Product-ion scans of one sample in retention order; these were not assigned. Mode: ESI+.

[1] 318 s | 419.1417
strong (>30%): 169.0110 179.0702 191.0708 303.0482 313.0355 314.0390 315.0533 331.0494 343.0826 346.0642 373.0577 374.0763 412.7530 417.1862

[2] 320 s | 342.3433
strong (>30%): 105.0327 120.1007 153.0959 163.0744 164.0784 240.2334 325.2054 340.3557
medium (5-30%): 91.0504 129.0536 140.1458 241.2346 269.0068 319.1349

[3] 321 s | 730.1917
strong (>30%): 416.0675 434.0749 435.0799
medium (5-30%): 105.0357 149.0586 160.9918 179.0006 197.0127 199.1715 215.0194 221.1443 417.0695 436.0865 730.1837

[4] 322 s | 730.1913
strong (>30%): 149.0594 416.0647 434.0750
medium (5-30%): 91.0523 160.9883 178.9995 197.0095 199.1753 334.0985 417.0714 435.0770 559.2722 657.3361 730.1862

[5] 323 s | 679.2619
strong (>30%): 337.1049 365.1348
medium (5-30%): 119.0946 121.1035 143.1082 149.0587 221.1414 335.1031 338.1052 339.1111 363.1934 366.1402 671.9745 677.4315

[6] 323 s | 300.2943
strong (>30%): 129.0514 150.0616 152.0016 159.9716 168.9247 169.0798 229.0424 257.2483 263.2055 267.1913 269.0836 280.2230 282.2817 283.2848

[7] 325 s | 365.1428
strong (>30%): 119.0838 121.0685 155.0811 177.1651 182.0918 209.1512 229.1508 233.0618 307.1354 319.8992 323.1618 331.2268 335.9552 363.2476

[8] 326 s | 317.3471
strong (>30%): 149.0599
medium (5-30%): 105.0347 150.0633 155.1088 155.1458 185.1252 245.2226 263.2326 273.2186 299.2673 315.1839
weak (<5%): 191.1819 242.0892 268.1128

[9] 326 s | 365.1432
strong (>30%): 157.0831 159.0903 165.0813 183.0978 193.1332 201.1414 223.0792 239.2024 243.0956 245.0119 287.1615 323.1497 324.1678 363.1539

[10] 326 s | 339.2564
strong (>30%): 337.1050
weak (<5%): 97.9655 119.0860 130.0675 195.0998 223.1178 229.1058 247.1278 281.1722 286.1012 315.1909 315.7030 319.2276 337.2338

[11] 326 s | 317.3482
strong (>30%): 149.0599
medium (5-30%): 105.0341 141.1284 150.0650 151.1083 155.1388 161.1320 167.1019 175.1570 198.1580 243.0707 245.2295 263.2346 281.2429

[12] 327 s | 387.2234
strong (>30%): 191.1068 237.1473 254.2475
medium (5-30%): 107.0466 119.0509 135.0797 145.0622 147.0790 173.0970 175.1102 192.1078 282.2817 285.0462 385.2366

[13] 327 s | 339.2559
strong (>30%): 337.1045
medium (5-30%): 159.9723 247.1166 337.2363
weak (<5%): 94.9597 113.9614 133.9644 151.9870 212.0781 213.0857 254.1800 265.1341 268.0542 268.1323

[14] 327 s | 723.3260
strong (>30%): 337.1050
medium (5-30%): 105.0701 143.0867 193.1138 213.1321 221.1414 225.1650 253.9138 285.1872 338.1075 409.1957 455.2010 486.1577 585.2917

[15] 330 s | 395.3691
strong (>30%): 95.0856 149.1328 191.0829 198.1832 199.1865 294.2766 311.1192 344.2118 345.2232 349.1685 357.1843 376.1745 377.3475

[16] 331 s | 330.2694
strong (>30%): 105.0333 149.0599
medium (5-30%): 91.0523 119.0826 129.0537 171.1154 185.1137 193.1309 211.1412 277.2142 293.2061 295.2248 301.0993 328.3510

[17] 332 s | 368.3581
strong (>30%): 366.1390 366.2633
medium (5-30%): 95.0876 123.1203 161.0623 171.1335 196.0201 209.1340 244.0978 254.1071 268.2639 321.1735 323.2434 343.1635

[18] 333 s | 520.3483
strong (>30%): 184.0742
medium (5-30%): 125.0002 136.0852 185.0784 199.1161 223.1385 263.2003 289.1375 321.9258 443.2467 502.3236 507.4985 518.2755 518.3108

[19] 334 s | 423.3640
strong (>30%): 320.2956
medium (5-30%): 95.0876 321.2981 339.2504 423.3600
weak (<5%): 93.0686 121.1057 127.9899 167.1440 227.0820 237.1436 297.1519 373.2766 394.2161

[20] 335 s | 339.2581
strong (>30%): 337.1056
medium (5-30%): 110.9760 146.0128 149.1329 165.1299 187.9984 191.1067 195.0944 204.0449 239.1319 300.1825 317.1744 336.1851 337.2387

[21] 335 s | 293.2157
strong (>30%): 119.0882 141.0702 151.1102 159.1148 161.1331 165.1274 168.1481 174.1141 179.1455 195.0916 235.1305 243.2104 275.2008 291.1913

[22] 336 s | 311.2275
strong (>30%): 293.2107
medium (5-30%): 110.1054 123.1210 125.0946 161.0953 195.0250 220.1316 268.2660 275.2010 294.2153 295.2243 296.3062 309.0829 309.1332

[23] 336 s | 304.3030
strong (>30%): 304.2996
medium (5-30%): 212.2342
weak (<5%): 91.0542 153.0035 195.0999 198.9005 217.0804 266.2217 285.1732 289.1811

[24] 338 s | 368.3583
strong (>30%): 366.1381
medium (5-30%): 117.0897 120.1078 135.1129 175.1412 231.1445 251.2344 267.1598 277.2259 282.1367 290.1237 325.2733 331.1876 355.2343

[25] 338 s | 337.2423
strong (>30%): 93.0705 107.0404 129.0672 168.0397 172.9433 189.1585 195.1776 215.9042 235.1181 254.1134 317.2237 321.2163 335.2189
medium (5-30%): 325.1406

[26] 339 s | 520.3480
strong (>30%): 104.1076 124.9993 184.0774
medium (5-30%): 124.0796 143.0677 144.0778 157.1179 249.1432 282.0132 358.1905 359.1694 383.7431 507.4971 508.0316

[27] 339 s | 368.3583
strong (>30%): 101.0605 102.0924 222.0381 263.2036 263.2681 267.1371 268.2641 312.2330 318.7021 322.1256 324.3263 350.2728 366.1374

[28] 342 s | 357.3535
strong (>30%): 296.2950 357.3482
medium (5-30%): 105.0350 163.0766 245.2236 297.2979 355.2836
weak (<5%): 164.0840 298.2974 299.7038 318.1877 323.1792 333.8560 355.3650

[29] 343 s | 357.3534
strong (>30%): 296.2950
medium (5-30%): 105.0315 163.0746 297.2997 298.3053
weak (<5%): 107.0874 163.1584 167.1390 191.1216 201.1353 257.2003 288.2137 325.1624 355.2774

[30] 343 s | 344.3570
strong (>30%): 344.3526
medium (5-30%): 105.0338 111.0828 115.0852 116.0702 163.0749 177.1070 210.1878 228.1739 231.0812 254.2404 297.3036 341.3482 342.3556

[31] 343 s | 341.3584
strong (>30%): 163.0752 296.2942
medium (5-30%): 105.0334 115.0887 118.0858 121.0970 124.1173 182.1644 209.1341 228.1589 247.0859 268.2237 299.0537 339.1113

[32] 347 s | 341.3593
strong (>30%): 105.0346 163.0750 296.2936
medium (5-30%): 102.0904 115.0527 146.1397 152.0625 205.0427 273.1067 278.2197 279.2421 297.2969 327.0805 339.1112

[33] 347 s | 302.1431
strong (>30%): 163.0749
medium (5-30%): 105.0324 149.0987 153.1263 164.0785 165.0838 177.1147 211.0589 224.2178 247.2481 257.0438 259.2572 265.2132 300.1305

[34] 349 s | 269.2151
strong (>30%): 223.2052
medium (5-30%): 121.0991 125.0559 141.1265 147.1173 183.1364 196.1231 201.1076 205.1994 224.2082 235.2074 251.2024 252.2060 267.1548

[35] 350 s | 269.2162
strong (>30%): 223.2064
medium (5-30%): 109.0997 125.0970 135.1187 141.1269 183.1377 184.1473 217.1937 224.2084 231.2141 267.1548
weak (<5%): 104.1051 139.1076 177.1255

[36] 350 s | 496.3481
strong (>30%): 104.1040 125.0019 133.0894 166.0970 173.0924 184.0713 188.1019 237.0855 258.1001 317.1920 478.3304 479.3514 481.3871
medium (5-30%): 445.2876

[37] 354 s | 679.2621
strong (>30%): 337.1056 338.1091 365.1347
medium (5-30%): 105.0319 130.0789 227.2005 335.2105 338.2648 341.2403 366.1411 381.2354 423.9275 676.3422 677.3413

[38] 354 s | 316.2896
strong (>30%): 106.0862 149.0605 316.2855
medium (5-30%): 105.0340 107.0965 150.0616 159.1027 192.1203 199.0910 234.2317 255.2285 298.2699 299.1840 301.2132

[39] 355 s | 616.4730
strong (>30%): 149.1060 177.1115 223.1358 229.2150 316.1621 340.2982 471.9502 511.3888 599.4353 600.4308
medium (5-30%): 93.0724 245.1318 275.1475 286.9692

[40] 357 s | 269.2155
strong (>30%): 135.1179 155.1433
medium (5-30%): 95.0860 97.0656 107.0918 109.1017 137.1310 205.1946 215.1825 223.2018 225.2222 233.1911 251.1987 267.1539

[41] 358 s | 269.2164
strong (>30%): 121.1012 205.1941 215.1788 233.1903
medium (5-30%): 93.0710 107.0838 109.1003 123.1171 135.1157 137.1305 139.0760 149.1328 191.1736 206.2000

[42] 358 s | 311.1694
strong (>30%): 135.0439 161.0966
medium (5-30%): 117.0682 118.0796 136.0456 146.0757 147.1196 241.1990 291.2660
weak (<5%): 107.0486 155.1401 291.1812 295.2357 309.2434

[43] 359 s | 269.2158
strong (>30%): 121.1014 135.1171 205.1954
medium (5-30%): 109.1022 123.1165 137.0922 137.1328 139.0748 149.1321 206.1989 215.1783 216.1840 233.1900 251.2048

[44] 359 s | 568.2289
strong (>30%): 149.0599 193.0857 341.1000
medium (5-30%): 105.0332 124.0817 133.0914 150.0633 151.0643 265.1584 342.1079 386.1574 395.2547 448.7509 552.1948

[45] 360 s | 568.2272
strong (>30%): 149.0599 193.0867 341.1007 342.1018
medium (5-30%): 105.0327 150.0627 153.0919 194.0897 195.0897 227.1269 294.2118 383.2397 399.3088 551.1964

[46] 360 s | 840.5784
strong (>30%): 840.5667
medium (5-30%): 91.0523 177.1264 191.1351 232.1400 233.1867 277.2203 309.1980 313.1786 469.1256 688.7556 823.5498 824.5519 838.5982

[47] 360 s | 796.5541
strong (>30%): 133.0811 135.0810 135.1129 145.1034 174.0982 233.1944 253.1508 365.2606 491.9260 534.8650 779.4991 780.5117 782.3964 793.5234

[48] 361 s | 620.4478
strong (>30%): 233.1955 277.2128 577.1307 578.1362 603.4113 604.4086
medium (5-30%): 121.0643 147.0834 234.1952 265.1649 278.2241 321.2454 341.0668 385.0959

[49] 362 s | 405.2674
strong (>30%): 105.0334 106.0358 163.0762 164.0801 184.1174 233.1302 239.1068 243.0612 365.1345 366.1379
medium (5-30%): 109.1071 127.9897 219.1735 403.2367

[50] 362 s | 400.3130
strong (>30%): 271.1542
medium (5-30%): 105.0350 121.0615 163.0751 201.1130 209.1120 271.9119 272.1546 277.2108 296.2969 334.0118 381.2813 383.2786 398.4278

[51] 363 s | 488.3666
strong (>30%): 338.0467 359.2052 471.3310
medium (5-30%): 108.0857 133.0863 163.0728 177.1144 221.1360 233.1905 277.2133 321.2445 343.1942 360.2129 472.3335

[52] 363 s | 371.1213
strong (>30%): 105.0333 163.0757 164.0781
medium (5-30%): 105.0626 191.0032 251.0421 253.0130 309.0988 310.3141 313.0541 353.2651 368.1478 369.1436 369.2082

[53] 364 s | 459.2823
strong (>30%): 191.1079
medium (5-30%): 105.0347 107.0508 135.0789 163.0757 173.0966 192.1084 252.0133 253.1435 309.2068 316.0049 323.1680 324.1675 414.0693

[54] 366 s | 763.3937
strong (>30%): 421.2319
medium (5-30%): 146.9832 221.0557 321.1438 365.1347 366.1382 422.2352
weak (<5%): 423.2384

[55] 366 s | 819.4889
strong (>30%): 421.2323 422.2359
medium (5-30%): 146.9834 221.0567 321.1436 399.2484 423.2389
weak (<5%): 203.0443 243.1422 263.1682 365.1427 400.2573 444.6964 607.2487

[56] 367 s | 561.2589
strong (>30%): 337.1096 362.1302 390.1760 390.6800
medium (5-30%): 162.9515 164.0803 275.2402 299.0567 355.1202 363.1304 366.2273 392.1763 503.1523 559.3255

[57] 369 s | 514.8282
strong (>30%): 227.2010 512.3454 514.8223
medium (5-30%): 131.0694 133.0871 228.2044 253.2142 503.8277 504.3330 504.8351 506.3054 506.8104 507.3001 512.8453

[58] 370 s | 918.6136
strong (>30%): 227.2006 918.6002
medium (5-30%): 228.2043 247.9291 250.9118 319.9326 321.9305 341.9340 453.9493 565.9693 677.9750 678.9729 789.9943 901.5787

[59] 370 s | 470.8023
strong (>30%): 227.2005
medium (5-30%): 109.1031 195.1165 228.2057 359.2787 459.8033 460.3081 461.8594 462.2850 462.7822 463.2895 468.3179 468.8149 469.2959

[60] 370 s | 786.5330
strong (>30%): 227.2010 786.5223
medium (5-30%): 228.2050 243.1203 769.4929 770.4918
weak (<5%): 107.0528 137.0611 155.0712 167.0181 199.1023 245.1426 733.4163 778.0001

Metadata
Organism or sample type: Homo sapiens
MS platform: maXis
Study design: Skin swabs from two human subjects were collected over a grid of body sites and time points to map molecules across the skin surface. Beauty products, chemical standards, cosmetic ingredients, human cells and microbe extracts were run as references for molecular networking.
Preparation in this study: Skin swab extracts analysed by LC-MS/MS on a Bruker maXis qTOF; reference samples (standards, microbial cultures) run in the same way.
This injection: material: skin swab
Project: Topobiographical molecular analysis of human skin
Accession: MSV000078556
